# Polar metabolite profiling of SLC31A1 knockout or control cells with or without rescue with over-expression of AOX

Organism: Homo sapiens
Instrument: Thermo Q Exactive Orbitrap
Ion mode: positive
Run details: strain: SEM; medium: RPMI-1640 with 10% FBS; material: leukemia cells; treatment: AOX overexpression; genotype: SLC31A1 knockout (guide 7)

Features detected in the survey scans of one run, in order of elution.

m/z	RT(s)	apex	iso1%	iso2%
183.077	656	3.7e4	-	-
184.099	658	6.6e4	-	-
162.055	658	3.9e4	-	-
494.127	658	3.3e4	-	-
303.047	659	2.8e5	-	-
321.057	659	4.4e4	-	-
435.075	661	1.1e5	-	-
370.096	661	1.1e5	-	-
394.095	661	5.9e4	-	-
319.113	661	5.4e4	-	-
374.091	661	4.9e4	-	-
382.107	661	4.1e4	-	-
491.044	661	3.1e4	-	-
392.968	661	3.0e4	-	-
475.068	662	2.5e5	18	-
524.124	662	1.9e5	23	-
375.113	662	1.8e5	-	-
333.043	662	1.4e5	-	-
403.144	662	1.0e5	-	-
212.067	662	9.0e4	-	-
160.076	662	8.1e4	-	-
503.102	662	7.9e4	-	-
521.113	662	6.3e4	-	-
744.079	662	4.9e4	-	-
209.045	662	4.3e4	-	-
172.061	662	4.2e4	-	-
433.108	662	4.2e4	-	-
258.110	662	4.1e4	-	-
138.066	662	3.7e4	-	-
201.087	662	3.6e4	-	-
290.087	662	3.6e4	-	-
311.179	662	3.6e4	-	-
153.090	662	3.5e4	-	-
229.046	664	1.9e5	-	-
381.042	664	1.9e5	-	-
325.076	664	1.8e5	-	-
388.144	664	1.6e5	-	-
381.102	664	8.9e4	-	-
379.086	664	7.5e4	-	-
330.081	664	6.9e4	-	-
